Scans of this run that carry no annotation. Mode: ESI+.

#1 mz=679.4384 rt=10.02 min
211.1283	2
223.0528	4
271.2023	2
279.1143	5
321.1647	4
335.1748	7
339.1743	2
381.2589	2
453.1187	3
509.1847	13
510.1863	6
551.3331	2
565.2449	7
621.3094	8
643.2905	100
677.3633	3
679.4354	15

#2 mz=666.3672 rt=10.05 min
105.0699	2
147.1153	3
159.0789	3
215.1452	8
223.0499	17
271.2031	7
279.1131	21
283.1083	3
295.1095	3
297.1281	3
309.2807	2
335.1794	11
377.0942	2
433.1531	12
453.1207	11
454.1300	3
496.2780	2
509.1855	44
551.3276	3
565.2459	20
566.2507	7
567.2477	3
621.3087	100
622.3116	44
623.3207	10
663.4524	4
664.4310	3
664.6832	4
666.3632	7

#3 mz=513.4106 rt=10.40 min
67.0509	3
95.0857	3
102.1283	3
139.1588	3
144.0837	3
147.1265	2
164.0504	2
178.1337	2
197.0806	3
219.1398	2
228.2271	3
244.8304	2
253.2743	2
256.2634	7
269.2467	2
283.2694	4
301.2610	2
312.0445	2
318.7977	4
335.2207	2
363.7938	4
408.7868	3
433.3587	2
437.0169	2
441.4480	2
451.7871	3
457.2881	3
467.4219	2
470.4223	2
473.2927	3
509.4763	2
510.3561	2
510.8618	2
511.4012	5
511.6196	2
513.4125	100

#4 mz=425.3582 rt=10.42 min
113.0550	5
118.0676	5
126.9736	5
130.0467	6
149.0213	6
165.0897	9
183.1693	5
199.0055	6
257.1296	4
275.2829	5
282.2847	4
294.0802	4
311.2913	4
319.2433	4
341.1487	5
365.1972	5
380.4263	7
422.3625	6
423.3174	4
423.3500	4
425.3568	100

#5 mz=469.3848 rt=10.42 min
95.0825	3
111.1179	5
127.9865	3
171.1174	2
180.1838	3
205.0853	5
235.1323	4
251.0437	5
270.2358	4
283.1772	3
298.3581	3
337.2903	4
377.3382	3
383.2729	3
415.2844	3
422.4367	3
426.3384	2
429.3401	4
466.5342	6
469.3844	100

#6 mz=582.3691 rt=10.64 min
282.2768	2
299.3022	2
327.0768	14
328.0769	3
397.1564	32
398.1570	4
467.2342	35
468.2359	11
537.3119	100
538.3156	36
539.3173	7
540.3203	2
578.6557	3
579.6658	4

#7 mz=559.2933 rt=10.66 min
85.0979	2
123.1141	5
133.0708	3
157.1661	3
163.1466	2
167.0990	2
207.0987	2
235.2025	2
257.2684	2
260.1572	2
267.2648	9
279.2778	3
282.2780	18
299.3015	4
310.3106	21
327.3394	5
333.1660	2
352.1636	2
363.1697	2
398.1647	3
402.2317	3
432.0260	2
447.1215	3
457.2857	4
468.2328	7
480.0792	3
481.1280	2
490.3744	2
497.2659	2
538.3210	4
555.1249	2
556.1226	5
556.4821	4
557.1323	6
557.4364	23
559.2924	100

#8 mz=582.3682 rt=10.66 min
71.0840	3
89.0668	2
111.0440	2
135.1161	3
189.0729	3
195.1208	2
233.2316	2
251.0470	3
280.2609	5
282.2789	14
296.3034	3
297.3365	2
299.3000	4
311.2965	5
314.3350	2
327.0779	25
342.2849	4
359.2025	2
397.1582	22
467.2342	48
471.8779	2
508.0392	4
527.3959	5
537.3135	100
538.3137	40
539.3298	8
543.4630	2
551.5291	2
563.5655	5
578.5535	5
578.6564	9
579.4273	4
579.6639	15
580.3824	3
580.5864	8

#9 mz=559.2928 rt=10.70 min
83.0855	8
97.0996	10
135.0815	10
186.0503	8
217.0128	7
259.2514	8
267.2611	8
282.2759	34
298.3430	19
310.3111	48
327.3350	14
361.1537	6
366.0342	7
371.0811	7
398.1640	8
401.2251	12
407.3257	6
425.3183	6
428.2061	7
458.2899	10
479.0992	16
525.4489	5
555.1175	9
556.1219	31
556.4771	14
557.1315	13
557.4380	53
559.2928	100

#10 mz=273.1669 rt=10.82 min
80.9479	5
90.9832	3
104.9911	3
139.0734	3
146.0575	3
174.0501	3
184.2129	3
189.1617	3
195.1383	2
197.1358	3
212.2042	3
230.1434	7
254.2492	7
256.2642	3
258.1781	3
270.1817	5
270.3168	5
273.1661	100

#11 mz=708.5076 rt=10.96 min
97.0979	2
105.0670	4
133.0840	3
166.0891	2
266.8498	2
379.8259	2
439.2026	13
495.2643	55
496.2698	21
511.8264	4
535.3034	3
551.3278	100
552.3314	33
607.3896	59
608.3951	20
609.4027	9
622.4117	2
647.4112	3
663.4528	71
665.4659	5
669.4664	2
679.4664	2
705.4766	3
706.4825	5

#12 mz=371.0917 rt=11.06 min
185.0406	34
186.0461	8
255.2298	2
261.0728	9
263.0894	3
294.0541	72
297.0462	3
324.3273	3
368.3414	2
368.4257	100
369.3007	7
369.4294	35
371.0918	40

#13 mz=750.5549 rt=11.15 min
88.1112	100
96.0172	5
133.0908	5
213.1546	5
216.9150	5
225.0632	5
235.1276	4
273.1064	5
312.0836	6
349.1946	8
393.2826	4
399.3972	4
408.1331	4
427.2228	4
459.2929	4
553.3810	11
559.5214	4
579.2903	5
592.3355	4
663.4500	4
689.7134	4
702.4303	5
715.0408	4
737.4690	5
747.5066	6
750.5486	7

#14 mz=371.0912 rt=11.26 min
60.0814	4
97.1003	3
121.1060	2
185.0413	41
186.0494	9
217.0114	4
262.0799	14
294.0520	62
310.3077	3
324.3247	5
368.4237	100
369.4279	26
371.0938	58

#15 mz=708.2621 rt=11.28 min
607.3875	5
663.4529	37
664.4592	16
665.4636	3
667.2347	100
667.7267	3
668.2383	40
668.7444	3
669.2341	45
670.2386	17
697.4683	2
705.3745	3
705.4518	2
706.7413	2
708.2605	61

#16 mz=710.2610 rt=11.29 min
299.0252	5
315.0582	5
399.1096	3
415.1088	6
439.2044	4
495.2644	13
551.3279	20
607.3858	14
611.1762	5
651.2026	21
653.2031	9
654.2039	4
663.4511	11
667.2360	100
668.2405	40
669.2348	52
670.2367	24
671.2418	5
707.6176	2
708.2672	6
708.4929	2
710.2617	5

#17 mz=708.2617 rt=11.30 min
102.1259	3
552.3195	2
607.3896	13
663.4506	25
667.2361	100
667.7437	4
668.2396	46
669.2364	51
670.2355	20
706.4811	4
708.2630	66

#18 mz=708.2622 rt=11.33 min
102.1263	3
133.0827	7
157.1265	4
259.1578	3
273.1950	5
306.2018	4
358.2678	9
366.3048	2
405.4439	3
434.9497	3
447.3621	3
502.9124	3
542.7953	3
551.3344	4
579.1726	3
581.2546	3
607.3899	19
608.3956	11
644.3116	3
647.4278	3
663.4543	87
664.4565	39
666.4825	5
667.2393	100
667.4754	4
668.2412	56
669.2346	48
673.5217	2
681.5563	3
705.3824	6
705.5118	7
706.1373	8
706.4275	6
706.7352	14
708.2599	63

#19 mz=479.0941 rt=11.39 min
83.0841	5
135.1181	3
143.1049	3
184.0313	4
198.1844	9
215.2095	3
217.0186	7
218.9162	3
225.2358	9
243.2408	3
249.1055	3
260.1627	3
270.1825	3
281.2951	5
282.2790	27
285.1833	3
293.0437	15
296.3004	5
299.3056	3
307.1118	3
325.0183	2
328.0281	3
343.2225	3
366.1983	5
370.0846	3
388.3314	3
402.0558	49
405.0593	4
419.1760	3
423.2206	3
434.1256	3
459.3916	3
476.4182	5
477.2929	3
477.3976	6
479.0942	100

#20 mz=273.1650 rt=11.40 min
82.9420	3
97.1011	10
109.0986	4
114.1442	3
123.1153	3
129.1433	4
141.0877	3
149.1308	4
177.0625	3
201.0811	4
213.2193	6
230.1412	5
232.1704	6
233.1358	3
238.1400	3
254.2473	14
270.3180	10
271.1564	6
273.1672	100

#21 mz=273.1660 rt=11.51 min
69.0690	4
88.0374	4
97.0994	3
102.0887	4
111.1155	12
133.0491	3
134.0607	3
142.0462	3
151.1466	4
166.0871	4
175.1483	4
195.1388	3
197.0661	10
206.9719	4
213.2195	6
230.1412	8
234.1465	4
254.2488	6
255.2534	9
258.1443	7
270.3133	12
271.1550	5
273.1665	100

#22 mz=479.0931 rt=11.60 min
69.0703	4
89.0586	7
160.9962	2
184.0328	4
185.0395	7
217.0152	12
237.1117	3
257.1169	3
267.0042	2
281.0540	6
283.2669	3
293.0467	25
296.2975	5
300.0904	3
310.3120	5
348.0044	3
354.3385	3
370.0888	4
402.0556	47
418.3736	2
437.2805	2
443.2123	2
476.2689	2
476.4047	4
477.4043	4
479.0962	100

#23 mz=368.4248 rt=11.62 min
60.0779	2
102.1267	2
121.0608	2
185.0402	33
217.0133	4
230.1075	3
236.0654	2
262.0814	7
264.0798	2
268.2692	2
283.2595	3
294.0523	55
296.0470	5
311.3169	2
324.3244	9
325.3276	3
350.3788	1
364.2893	1
368.4255	100

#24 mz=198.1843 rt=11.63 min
77.0392	15
102.0316	5
107.0497	5
115.0518	18
130.0412	8
152.0477	21
169.0763	100
172.1092	4
179.0598	54

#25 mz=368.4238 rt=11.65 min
58.0669	2
84.0800	2
88.0787	2
97.0997	1
115.0846	2
134.1061	2
167.0931	2
175.0859	2
185.0409	27
215.1705	2
217.0107	4
230.1074	1
245.1312	2
251.0857	2
262.0811	11
267.0221	1
268.2667	3
283.2634	5
294.0539	54
295.0545	11
296.0482	4
311.1977	1
324.3256	9
325.3269	2
326.3312	1
351.2307	2
357.1409	1
365.2245	1
366.1969	3
366.3765	2
368.4243	100

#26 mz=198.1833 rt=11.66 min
69.0665	5
96.0767	5
107.0854	4
108.0488	4
115.0617	5
128.9286	5
130.0384	10
133.0747	4
141.0631	5
152.0496	12
156.1748	9
169.0755	100
179.0594	44

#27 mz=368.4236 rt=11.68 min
51.0428	4
89.0578	2
119.0874	2
125.0614	2
147.1151	2
184.0348	4
185.0411	28
195.0968	2
217.0145	2
230.1120	3
241.1765	2
262.0797	9
265.1089	2
269.2707	2
294.0527	81
309.1346	2
324.3231	14
366.3788	3
368.4250	100

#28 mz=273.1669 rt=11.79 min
83.0841	5
88.0803	3
106.0859	2
133.0999	2
146.0603	4
153.1175	2
190.0680	3
195.1365	6
196.1366	3
212.2372	5
230.1399	4
233.1312	6
253.1221	2
254.2482	10
256.2641	3
269.2932	2
270.1519	3
270.2098	4
271.1524	11
273.1674	100

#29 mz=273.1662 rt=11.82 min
67.0547	4
97.1001	11
109.0987	3
128.9306	3
146.0595	3
148.0756	3
172.1655	4
187.9840	3
191.0286	3
193.0531	4
194.1566	4
205.1284	3
211.9865	3
213.2179	6
221.1181	3
230.1392	5
234.1657	4
246.1725	3
254.2503	7
258.1453	3
269.2906	6
271.1518	9
273.1670	100

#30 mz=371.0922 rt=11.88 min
102.1270	2
167.9976	3
185.0429	37
187.0411	2
217.0162	3
262.0826	7
268.2638	5
294.0523	57
296.0518	8
298.0541	2
324.3253	13
368.4248	100
369.2888	5
369.4275	34
371.0916	61

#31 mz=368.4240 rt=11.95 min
60.0777	2
93.0673	2
102.1315	2
121.0645	3
152.0596	2
184.0340	3
185.0416	42
209.0448	2
217.0101	2
223.0912	2
246.0514	2
262.0803	13
294.0530	75
324.3258	14
325.3366	3
368.4248	100

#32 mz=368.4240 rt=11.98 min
72.0802	2
102.1235	2
111.1153	3
121.0607	2
121.0993	2
144.1359	3
152.0630	2
185.0416	23
211.0046	2
217.0143	3
230.1095	3
252.0884	2
262.0790	9
264.0821	2
270.3063	1
281.0460	1
283.2639	2
294.0529	50
324.3236	13
326.2996	1
334.1348	2
365.1342	1
368.4240	100

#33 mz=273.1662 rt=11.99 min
83.0832	8
146.0596	5
187.1472	2
193.1269	3
217.0775	2
230.1460	4
233.1694	2
254.2520	7
256.2610	8
270.3144	7
271.1500	5
273.1671	100

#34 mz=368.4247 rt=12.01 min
60.0412	2
71.0109	2
102.0902	3
105.0345	2
114.1291	2
131.0880	2
152.0639	2
165.0949	2
185.0421	38
191.1439	1
217.0112	3
230.1075	2
252.1333	2
258.1023	2
261.0740	4
262.0857	4
266.1763	2
294.0533	63
298.1815	1
308.2963	2
324.3257	8
326.3341	2
347.2740	2
354.3286	1
365.1995	3
368.4257	100

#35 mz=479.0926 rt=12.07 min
103.0484	4
123.9407	3
153.0510	3
184.0338	5
193.0202	3
217.0126	9
223.0302	3
226.2093	4
243.2443	4
260.0604	6
270.3198	2
282.2697	2
293.0471	9
294.0525	4
307.1092	3
309.1155	2
326.1152	3
364.1786	3
371.0800	4
391.2123	3
402.0559	47
404.0563	12
419.2307	4
421.2831	4
438.4929	3
475.3629	3
476.4205	4
479.0945	100

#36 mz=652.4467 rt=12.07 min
64.9750	3
116.1054	3
135.0798	2
227.1238	3
260.1648	8
327.0746	5
396.2354	2
397.1560	12
467.2323	40
468.2391	12
537.3115	100
603.4140	2
607.3891	40
649.4431	3
650.4139	3
650.6629	5

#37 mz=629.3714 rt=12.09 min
111.1173	1
133.0873	1
171.0971	1
181.1279	1
182.0995	1
225.1299	1
260.1663	2
268.9887	1
285.0103	1
287.1061	1
297.2811	2
311.1390	1
353.1862	1
355.0641	1
379.2437	1
397.1543	1
398.1584	1
405.3173	1
418.2449	2
444.3407	1
450.2398	1
468.2368	7
530.3784	3
538.3190	8
539.3224	2
567.4921	1
572.9651	1
574.4095	1
583.5455	1
587.4492	1
589.3821	1
608.3940	3
625.5273	1
626.5587	2
627.3958	1
629.3721	100

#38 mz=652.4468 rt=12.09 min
177.1109	2
261.1653	2
327.0829	3
397.1554	12
467.2357	39
537.3129	100
539.3201	8
607.3912	54
608.3934	24
650.6544	3
652.4432	2

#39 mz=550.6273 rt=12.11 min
298.3463	3
478.0872	1
550.6292	100

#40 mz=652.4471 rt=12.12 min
321.1258	4
327.0789	5
397.1573	17
467.2355	29
537.3126	100
539.3170	8
607.3894	45
649.4438	2
650.6533	3

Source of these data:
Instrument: impact
Material: Pseudomonas aeruginosa secondary metabolite standards (PA mix)
Run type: standard
Project: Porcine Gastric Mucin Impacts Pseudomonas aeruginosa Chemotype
